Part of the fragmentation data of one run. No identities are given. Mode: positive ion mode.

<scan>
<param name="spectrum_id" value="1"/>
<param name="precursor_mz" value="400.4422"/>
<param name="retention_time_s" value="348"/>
<peak_mz>99.047 109.105 122.065 127.129 151.131 177.156 189.109 213.094 223.201 236.805 243.168 255.239 257.224 264.918 264.967 267.031 277.137 281.248 282.276 283.283 292.307 293.103 328.163 343.847 349.178 351.364 351.737 352.809 357.312 365.176 385.214 392.710 394.222 394.973 398.254 398.329</peak_mz>
<y>47 43 38 52 44 43 43 43 47 46 31 45 39 30 45 56 60 38 36 42 33 41 52 23 56 24 44 34 25 40 43 48 42 28 33 100</y>
</scan>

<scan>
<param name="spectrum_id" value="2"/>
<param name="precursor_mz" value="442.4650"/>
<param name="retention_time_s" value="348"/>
<peak_mz>104.108 105.083 121.097 128.073 142.032 197.137 209.110 227.125 252.996 270.967 273.169 273.870 275.150 277.144 289.185 305.090 308.978 315.066 324.199 332.155 337.124 339.943 347.276 368.194 379.164 399.200 402.950 403.230 408.329 413.735 423.192 425.294</peak_mz>
<y>43 100 70 92 82 67 44 59 63 43 37 41 51 60 46 33 54 79 82 48 65 76 46 63 44 51 56 57 75 46 11 65</y>
</scan>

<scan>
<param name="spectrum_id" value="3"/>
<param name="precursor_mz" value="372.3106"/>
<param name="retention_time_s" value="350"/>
<peak_mz>91.056 129.098 140.148 143.964 162.016 163.018 221.036 223.046 231.830 242.178 245.226 268.268 280.103 282.277 283.283 285.289 309.313 311.181 311.252 314.137 316.155 316.661 331.042 353.325 354.257 367.850 368.274 370.262 370.365</peak_mz>
<y>21 24 22 17 51 29 24 16 28 19 27 20 22 100 29 21 78 52 35 17 36 17 10 17 19 11 12 17 25</y>
</scan>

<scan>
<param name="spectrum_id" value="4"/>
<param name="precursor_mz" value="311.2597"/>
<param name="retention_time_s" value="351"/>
<peak_mz>109.963 111.118 135.080 143.106 147.126 149.007 151.113 195.105 201.141 201.983 205.191 210.098 211.074 211.097 224.112 225.221 240.099 242.027 253.173 266.218 266.281 281.881 291.113 291.191 292.194 293.211 294.208 295.920 296.129 296.294 296.746 296.866 309.115 309.189</peak_mz>
<y>15 14 15 15 16 14 17 19 18 8 13 12 19 20 18 20 16 16 10 13 34 17 12 20 12 22 18 7 15 100 7 7 20 16</y>
</scan>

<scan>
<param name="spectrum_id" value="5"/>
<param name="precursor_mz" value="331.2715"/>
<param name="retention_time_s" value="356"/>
<peak_mz>133.073 172.159 173.129 177.172 197.967 199.167 199.201 213.041 237.144 243.123 243.859 244.164 248.986 255.194 258.172 271.205 272.229 289.151 289.756 289.973 299.115 301.077 307.164 307.946 311.339 313.213 316.186 329.201 329.699</peak_mz>
<y>11 14 22 37 7 25 25 23 22 33 31 32 32 26 32 63 31 100 6 15 26 9 33 12 42 27 30 42 26</y>
</scan>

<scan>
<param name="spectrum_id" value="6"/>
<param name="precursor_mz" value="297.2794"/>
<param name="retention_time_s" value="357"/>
<peak_mz>112.969 125.097 127.106 147.111 147.128 151.113 153.122 155.147 160.991 173.155 179.143 181.122 185.096 197.047 201.172 209.112 210.129 217.193 220.222 231.118 235.202 237.110 237.216 247.142 251.200 254.149 255.088 255.124 257.247 258.253 260.129 265.160 273.119 277.123 279.227 281.266</peak_mz>
<y>27 27 28 27 32 29 25 25 24 25 29 28 35 26 26 27 26 29 30 27 28 39 26 30 33 31 28 31 25 31 27 34 29 27 100 26</y>
</scan>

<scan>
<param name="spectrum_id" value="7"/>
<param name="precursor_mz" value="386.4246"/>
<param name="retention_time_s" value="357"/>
<peak_mz>121.099 169.076 169.115 176.108 184.977 185.828 192.037 211.131 226.225 229.813 234.879 255.228 269.233 274.133 281.727 285.184 297.198 313.851 315.171 325.133 327.254 328.263 340.335 345.194 351.254 355.365 357.202 359.187 367.303 369.167 373.304</peak_mz>
<y>63 46 34 81 57 63 68 57 34 32 47 84 65 50 75 71 71 68 51 47 44 65 32 76 40 34 71 71 53 100 54</y>
</scan>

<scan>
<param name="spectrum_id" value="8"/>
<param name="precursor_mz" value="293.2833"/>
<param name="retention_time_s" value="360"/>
<peak_mz>81.974 95.059 102.088 139.071 147.073 153.020 160.133 161.135 182.144 195.141 201.177 209.080 216.146 228.957 229.159 231.170 251.151 258.223 273.280 278.267 291.194</peak_mz>
<y>41 35 38 41 37 29 100 37 34 50 38 18 34 34 21 39 46 41 34 9 54</y>
</scan>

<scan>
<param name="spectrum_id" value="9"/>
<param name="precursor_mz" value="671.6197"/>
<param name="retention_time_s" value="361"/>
<peak_mz>97.064 197.061 227.201 229.156 257.115 265.164 270.970 271.170 273.133 289.025 333.181 339.154 346.279 355.178 358.144 375.214 386.257 391.244 405.170 411.960 415.222 419.295 484.286 511.347 558.840 569.304 594.151 599.318 608.237 616.238 637.392 654.344 661.025 664.852 668.423 669.361</peak_mz>
<y>35 35 100 33 45 33 31 31 33 33 31 36 45 32 33 42 34 35 47 33 39 31 37 40 48 33 42 36 35 32 33 38 53 34 33 43</y>
</scan>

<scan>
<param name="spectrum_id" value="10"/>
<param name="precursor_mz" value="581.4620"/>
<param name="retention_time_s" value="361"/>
<peak_mz>133.085 168.121 227.195 229.166 237.105 295.175 301.174 309.212 311.227 318.238 341.210 343.135 351.255 356.150 367.140 367.262 395.269 426.267 461.204 469.226 504.314 507.116 507.676 509.547 517.244 519.369 528.305 536.294 536.838 554.324 554.835 561.399 562.860 574.367 579.318 579.363</peak_mz>
<y>65 68 97 59 72 66 69 58 58 75 59 62 65 73 63 80 62 63 58 70 65 59 63 65 58 100 68 61 59 73 63 61 73 83 69 97</y>
</scan>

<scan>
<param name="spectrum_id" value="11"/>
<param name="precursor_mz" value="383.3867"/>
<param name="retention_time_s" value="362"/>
<peak_mz>107.969 108.047 129.064 130.050 139.038 141.092 147.074 148.081 149.126 223.103 237.222 251.170 254.244 263.158 267.242 295.198 310.122 311.125 317.132 322.237 327.074 327.276 339.209 341.077 342.258 343.120 349.132 358.652 365.287 367.262 372.163 381.178 381.212 381.258 381.290 381.339</peak_mz>
<y>36 42 85 55 49 38 51 42 57 63 100 39 55 51 48 40 40 57 54 60 43 54 42 42 51 41 46 51 82 76 46 40 56 91 74 58</y>
</scan>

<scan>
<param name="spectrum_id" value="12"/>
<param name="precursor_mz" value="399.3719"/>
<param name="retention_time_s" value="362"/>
<peak_mz>84.022 133.009 133.027 149.066 263.892 273.074 283.165 293.181 295.872 296.293 297.181 297.301 310.311 319.116 321.231 331.712 335.893 338.330 341.066 348.200 355.133 356.158 357.138 358.143 358.177 365.068 370.254 381.255 383.290 389.007 397.345 397.865</peak_mz>
<y>22 16 10 26 11 27 17 13 15 100 14 20 20 20 16 24 16 17 15 22 23 21 20 21 6 14 3 16 16 9 25 24</y>
</scan>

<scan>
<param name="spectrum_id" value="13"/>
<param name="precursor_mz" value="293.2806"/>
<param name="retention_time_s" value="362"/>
<peak_mz>95.049 131.083 133.107 160.134 160.199 168.149 173.143 191.158 194.963 202.977 217.022 217.048 217.124 230.257 245.182 255.236 275.199 285.111 291.186</peak_mz>
<y>49 45 47 100 13 55 27 38 23 40 20 9 51 19 44 55 36 15 85</y>
</scan>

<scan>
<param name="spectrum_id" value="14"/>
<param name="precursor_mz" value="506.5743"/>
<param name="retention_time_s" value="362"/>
<peak_mz>149.095 153.806 169.196 179.873 210.112 217.001 254.150 256.206 263.155 279.191 280.809 293.198 313.330 318.206 321.192 330.900 345.228 360.044 367.243 379.299 409.230 412.085 417.264 423.101 427.270 449.782 455.317 455.351 469.338 488.389 488.741 489.269 503.310 503.470 504.297 504.439</peak_mz>
<y>42 82 45 49 63 49 67 63 67 61 46 43 73 55 49 55 69 73 43 51 64 69 45 64 45 100 55 73 58 49 67 60 63 43 72 81</y>
</scan>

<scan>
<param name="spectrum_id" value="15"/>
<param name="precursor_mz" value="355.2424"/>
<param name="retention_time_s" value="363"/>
<peak_mz>89.096 98.985 130.919 134.087 143.001 167.144 169.020 229.027 246.233 249.127 261.019 263.107 268.104 289.926 291.195 293.243 295.879 308.320 310.301 311.188 313.186 317.185 319.219 321.884 338.238 338.344 340.258 345.690 353.190 353.223 353.274 353.300</peak_mz>
<y>38 58 56 59 48 46 67 43 43 39 49 57 56 41 46 60 51 47 41 38 85 40 48 48 68 100 49 54 48 39 100 70</y>
</scan>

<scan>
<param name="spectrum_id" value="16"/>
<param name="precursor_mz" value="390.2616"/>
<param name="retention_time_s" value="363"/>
<peak_mz>161.135 165.090 199.131 223.135 225.145 226.160 241.154 242.147 247.146 249.099 259.145 261.175 274.249 275.169 279.171 283.155 294.214 297.871 340.970 341.206 349.144 349.366 350.129 351.065 355.084 357.150 363.154 367.147 368.148 370.143 375.245 385.155 386.687 388.246 388.336 388.732</peak_mz>
<y>30 39 42 52 58 50 55 36 33 47 27 40 9 49 39 45 45 49 30 12 74 17 29 27 21 52 28 81 100 30 20 16 16 47 44 46</y>
</scan>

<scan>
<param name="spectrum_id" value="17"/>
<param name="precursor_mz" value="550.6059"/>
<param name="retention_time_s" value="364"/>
<peak_mz>111.084 155.095 217.101 223.064 227.130 249.743 331.186 335.229 337.225 347.194 353.197 370.951 371.139 378.184 396.207 410.337 440.693 449.244 456.149 460.145 461.200 467.340 491.283 506.313 517.348 532.406 537.340 538.494 540.306 547.296 547.352 548.038 548.282 548.365 548.417 548.850</peak_mz>
<y>81 81 100 67 83 74 78 69 70 72 67 78 78 87 81 67 67 74 76 69 72 74 93 74 85 76 76 83 81 69 70 83 83 83 67 70</y>
</scan>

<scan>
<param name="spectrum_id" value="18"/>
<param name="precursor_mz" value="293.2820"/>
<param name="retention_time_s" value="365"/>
<peak_mz>119.084 121.101 133.066 151.104 152.091 153.121 160.131 161.135 170.181 171.036 187.871 189.856 205.111 209.081 227.196 241.194 255.112 272.199 275.197 277.220 291.205</peak_mz>
<y>34 36 25 35 29 28 100 30 33 27 9 10 40 16 35 41 30 30 36 35 24</y>
</scan>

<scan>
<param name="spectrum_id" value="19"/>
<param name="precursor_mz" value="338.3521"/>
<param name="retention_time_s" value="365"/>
<peak_mz>129.034 136.927 155.077 163.114 263.876 266.030 275.199 277.243 291.079 301.140 321.309 322.344 322.938 323.038 323.260 326.103 327.297 334.978</peak_mz>
<y>71 56 69 62 47 100 73 44 49 67 45 15 24 38 31 33 24 47</y>
</scan>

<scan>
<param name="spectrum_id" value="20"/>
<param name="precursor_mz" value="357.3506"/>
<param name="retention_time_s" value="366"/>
<peak_mz>110.103 131.004 163.075 180.036 207.171 209.121 212.261 243.080 247.293 254.238 261.158 280.193 280.793 289.019 291.191 291.867 297.068 297.106 303.142 314.190 321.317 332.201 333.305 335.000 336.199 338.336 339.132 339.165 340.181 341.268 341.312 351.833 355.149 355.201 355.280 357.346</peak_mz>
<y>16 16 17 14 18 19 23 17 20 19 14 5 5 13 19 9 17 14 21 18 17 17 18 16 16 48 10 11 19 14 10 7 100 14 25 14</y>
</scan>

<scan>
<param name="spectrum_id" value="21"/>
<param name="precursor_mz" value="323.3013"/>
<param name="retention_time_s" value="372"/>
<peak_mz>97.074 103.077 118.076 148.114 154.130 155.070 175.088 203.175 205.191 208.097 243.083 248.248 258.063 264.804 264.966 267.004 267.209 277.212 279.260 285.231 293.297 305.263 307.164 307.272 309.288 320.012 321.239</peak_mz>
<y>50 59 67 62 58 88 33 39 38 64 88 71 45 67 70 55 50 53 18 30 55 38 73 20 70 36 100</y>
</scan>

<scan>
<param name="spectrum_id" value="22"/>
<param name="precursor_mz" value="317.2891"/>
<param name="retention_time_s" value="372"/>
<peak_mz>91.068 95.080 97.101 105.925 111.111 130.078 135.001 143.105 144.868 152.998 192.015 212.023 216.116 223.096 227.178 228.058 253.236 255.248 257.143 278.204 290.132 297.198 315.104 315.150 315.185 315.223</peak_mz>
<y>52 60 49 26 48 60 60 78 86 42 52 58 82 66 57 42 40 52 52 74 91 77 69 57 52 100</y>
</scan>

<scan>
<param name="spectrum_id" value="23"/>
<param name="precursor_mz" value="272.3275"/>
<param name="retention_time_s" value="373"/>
<peak_mz>109.100 119.008 122.148 123.091 127.114 135.119 136.116 139.111 149.134 153.126 154.125 158.958 165.164 175.839 193.155 195.171 195.213 196.037 197.153 211.199 217.187 219.202 222.226 225.227 233.186 234.184 235.215 237.216 238.215 238.249 240.234 253.214 255.230 255.264 256.238 258.153</peak_mz>
<y>39 33 35 37 43 34 42 34 41 35 33 33 38 47 66 33 35 33 34 62 40 37 40 35 49 34 47 67 37 37 36 73 100 39 34 38</y>
</scan>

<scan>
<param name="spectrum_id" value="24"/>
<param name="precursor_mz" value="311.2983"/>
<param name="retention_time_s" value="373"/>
<peak_mz>82.891 92.979 98.975 106.956 119.082 135.048 136.048 149.063 152.010 161.098 183.139 192.796 195.207 207.097 213.090 216.945 221.189 245.190 269.265 273.182 291.191 293.181 296.252 308.753 309.124 309.239 309.334</peak_mz>
<y>58 49 48 39 94 100 37 37 44 94 61 59 14 50 49 42 53 48 34 39 43 55 43 56 22 36 22</y>
</scan>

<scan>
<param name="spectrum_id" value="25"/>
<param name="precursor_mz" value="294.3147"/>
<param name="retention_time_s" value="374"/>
<peak_mz>89.079 93.069 117.964 123.113 133.087 147.116 150.183 151.113 153.131 157.102 157.845 160.133 163.154 165.164 175.107 177.164 179.139 188.799 189.128 192.912 195.132 199.142 205.762 211.091 215.172 223.129 235.169 245.141 252.303 257.111 257.191 259.206 275.195 277.214 279.244 292.796</peak_mz>
<y>27 24 32 23 25 21 22 25 31 21 21 42 31 27 26 30 73 22 31 34 28 23 33 30 25 20 20 34 24 20 23 27 33 100 25 21</y>
</scan>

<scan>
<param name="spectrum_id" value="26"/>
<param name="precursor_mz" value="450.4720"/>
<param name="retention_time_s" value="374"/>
<peak_mz>118.945 120.856 123.120 147.981 150.984 164.068 173.087 194.982 205.114 211.128 227.166 227.205 229.150 239.125 270.138 280.149 283.155 299.198 304.150 308.208 308.721 317.209 338.209 339.667 355.185 357.206 369.305 371.173 372.236 373.177 404.229 406.231 408.123 409.133 447.347 448.269</peak_mz>
<y>63 71 54 67 71 79 53 60 64 60 73 51 87 59 93 53 57 61 81 74 90 66 54 67 74 53 59 81 81 59 53 64 67 80 59 100</y>
</scan>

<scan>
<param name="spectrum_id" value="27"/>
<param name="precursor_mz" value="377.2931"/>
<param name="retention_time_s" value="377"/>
<peak_mz>92.051 134.018 173.100 185.121 209.052 223.129 240.169 281.239 286.170 291.184 295.239 296.749 297.195 297.238 298.242 310.869 317.252 337.134 339.194 342.232 375.129</peak_mz>
<y>6 9 7 7 7 7 9 8 12 11 8 9 7 100 17 9 8 5 8 8 8</y>
</scan>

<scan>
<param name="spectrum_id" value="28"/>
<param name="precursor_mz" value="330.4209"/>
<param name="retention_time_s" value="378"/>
<peak_mz>103.053 106.046 107.069 109.101 119.086 131.978 161.069 197.159 226.223 241.188 253.227 254.143 268.303 269.240 271.173 277.206 290.184 291.188 292.292 294.317 295.319 310.280 310.315 311.237 311.993 312.327 312.724 312.856 313.073 313.119 313.326 314.328 328.259</peak_mz>
<y>16 3 11 14 14 11 17 12 12 3 16 7 11 12 17 10 16 7 9 9 14 10 6 12 13 100 9 8 3 5 34 10 11</y>
</scan>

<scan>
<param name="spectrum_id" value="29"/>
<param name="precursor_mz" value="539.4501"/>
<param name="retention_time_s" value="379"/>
<peak_mz>125.097 135.001 144.076 172.099 181.119 239.088 247.171 273.847 285.763 292.197 302.214 305.141 319.236 323.209 363.249 365.133 367.250 367.277 369.236 416.166 420.085 432.861 481.321 483.773 486.789 488.318 498.232 508.222 515.367 535.989 536.833 537.294 537.337 537.824</peak_mz>
<y>30 30 28 25 25 26 26 29 26 28 33 26 39 26 24 22 24 23 26 23 23 22 22 24 24 21 37 32 23 34 29 39 100 21</y>
</scan>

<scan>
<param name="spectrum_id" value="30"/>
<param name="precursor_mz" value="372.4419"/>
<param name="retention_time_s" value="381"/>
<peak_mz>78.952 87.861 91.051 92.123 125.135 127.044 158.804 186.988 195.978 201.093 209.204 234.059 235.150 251.132 264.099 283.258 284.268 296.197 301.281 301.675 303.291 310.313 311.221 311.231 312.320 327.188 329.143 335.284 342.177 353.264 359.297 361.166 370.246 370.330</peak_mz>
<y>23 21 19 15 16 20 25 15 19 18 19 21 16 16 17 100 17 18 16 26 17 32 15 19 15 18 15 20 21 16 20 18 17 17</y>
</scan>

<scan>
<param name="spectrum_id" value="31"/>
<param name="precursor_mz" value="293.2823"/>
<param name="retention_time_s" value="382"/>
<peak_mz>107.948 131.088 138.153 140.105 142.122 151.113 160.132 161.131 163.150 181.018 181.117 185.991 193.122 194.205 201.200 205.939 228.967 238.184 247.876 249.224 250.864 252.196 257.185 268.163 277.214</peak_mz>
<y>25 39 29 31 22 38 100 37 30 42 30 11 28 45 29 34 33 8 24 39 44 34 27 25 70</y>
</scan>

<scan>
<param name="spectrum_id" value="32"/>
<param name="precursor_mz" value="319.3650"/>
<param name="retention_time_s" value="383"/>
<peak_mz>107.079 133.086 137.132 143.087 146.080 151.096 176.157 194.935 211.083 223.147 259.084 275.196 278.241 290.174 295.185 303.228 317.118 317.206 317.252</peak_mz>
<y>23 45 18 27 22 45 23 16 21 17 19 7 16 26 20 24 20 100 22</y>
</scan>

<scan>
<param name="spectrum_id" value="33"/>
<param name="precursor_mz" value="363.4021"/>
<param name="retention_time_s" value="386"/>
<peak_mz>91.934 100.993 113.130 133.087 143.011 145.014 151.094 171.028 177.119 194.858 195.123 213.044 227.197 237.145 239.135 243.096 262.049 273.087 301.140 305.208 311.171 321.238 335.157 343.201 353.231 360.188 361.238</peak_mz>
<y>35 52 45 51 51 37 53 46 44 53 100 45 53 45 44 39 53 11 34 38 42 37 40 40 56 25 26</y>
</scan>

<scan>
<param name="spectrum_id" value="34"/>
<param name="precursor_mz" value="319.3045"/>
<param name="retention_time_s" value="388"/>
<peak_mz>98.977 107.859 109.049 148.995 151.146 153.180 160.127 165.164 177.125 189.046 191.024 197.101 209.078 211.198 214.164 223.207 225.123 225.186 239.129 239.150 245.142 257.131 285.212 297.299 303.219 316.268 317.132 317.205 317.285</peak_mz>
<y>27 21 34 20 27 11 26 37 34 47 26 34 26 30 23 27 17 20 23 29 23 27 25 28 17 17 18 100 27</y>
</scan>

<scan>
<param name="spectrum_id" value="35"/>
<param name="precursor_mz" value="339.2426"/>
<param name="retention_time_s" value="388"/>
<peak_mz>128.930 142.942 143.950 160.944 162.066 166.063 167.157 199.106 222.103 223.177 226.211 240.145 259.190 275.150 275.771 277.160 277.217 279.185 287.219 290.018 293.131 295.237 296.328 298.128 301.137 303.261 307.197 315.137 318.140 321.303 324.328 337.106 337.201 337.235</peak_mz>
<y>15 22 15 20 13 15 23 18 16 13 18 18 17 16 13 16 13 13 20 24 14 20 13 13 100 14 22 15 18 12 20 13 12 23</y>
</scan>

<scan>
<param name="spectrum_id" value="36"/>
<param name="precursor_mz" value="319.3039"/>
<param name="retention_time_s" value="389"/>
<peak_mz>120.924 123.085 163.125 165.162 187.989 227.200 239.135 252.971 261.944 279.155 281.124 299.189 300.371 301.215 302.146 316.364 317.206 317.281</peak_mz>
<y>27 29 37 35 15 26 16 44 26 35 29 31 16 69 26 29 100 38</y>
</scan>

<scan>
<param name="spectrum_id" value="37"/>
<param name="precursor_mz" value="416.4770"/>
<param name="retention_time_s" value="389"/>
<peak_mz>111.120 136.921 147.114 165.128 185.057 227.197 234.886 235.854 238.167 239.304 258.838 264.077 275.897 287.165 297.277 298.276 299.120 319.227 320.729 325.235 333.135 337.157 340.167 351.159 352.200 355.267 356.283 389.425 392.182 398.390 402.723 411.165 414.250 414.356 414.420 414.922</peak_mz>
<y>21 16 18 17 20 18 15 15 19 18 18 28 25 24 91 54 20 23 15 20 24 26 14 17 25 29 22 16 19 19 19 20 18 100 16 15</y>
</scan>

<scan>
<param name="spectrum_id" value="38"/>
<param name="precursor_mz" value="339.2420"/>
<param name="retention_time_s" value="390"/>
<peak_mz>81.052 91.053 106.069 113.096 125.136 142.044 159.968 163.015 202.799 220.153 235.145 245.227 248.990 251.243 257.994 282.216 291.195 295.131 301.140 301.199 309.174 314.145 324.317 335.901 337.105 339.243</peak_mz>
<y>31 47 29 40 33 37 36 18 42 8 40 35 33 56 34 25 30 10 100 44 36 26 35 9 39 19</y>
</scan>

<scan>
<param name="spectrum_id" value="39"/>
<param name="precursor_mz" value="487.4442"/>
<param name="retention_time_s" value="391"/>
<peak_mz>103.053 127.109 133.085 134.090 167.052 169.194 177.111 181.123 183.102 183.148 213.221 229.211 231.128 232.101 239.150 266.914 275.262 302.288 309.153 336.153 342.281 363.289 385.133 391.182 396.209 406.703 407.334 408.339 409.352 409.380 411.707 425.188 469.400 485.286 485.387 485.794</peak_mz>
<y>10 10 12 13 13 11 13 11 14 12 15 13 11 15 53 11 14 15 12 11 11 14 12 13 12 12 100 31 15 15 13 11 13 31 12 23</y>
</scan>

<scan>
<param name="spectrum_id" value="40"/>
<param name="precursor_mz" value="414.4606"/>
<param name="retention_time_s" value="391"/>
<peak_mz>83.942 113.058 117.065 120.068 122.078 129.077 132.068 133.076 140.830 144.101 234.124 239.837 240.991 257.144 263.201 297.277 319.675 331.010 333.142 345.214 349.275 351.148 355.275 358.190 368.916 369.166 379.006 395.298 399.241 412.092 412.405</peak_mz>
<y>16 16 22 18 18 15 16 18 25 16 14 18 17 15 23 33 19 24 35 16 14 16 17 24 14 23 14 14 14 100 14</y>
</scan>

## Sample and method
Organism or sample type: Homo sapiens
MS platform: maXis
Extract: ethanol-water (1:1)
Method: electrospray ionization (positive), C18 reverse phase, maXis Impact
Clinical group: healthy
Material: skin swab
Title: 3D molecular analysis of skin surface -man -Woman. MS/MS Data
Accession: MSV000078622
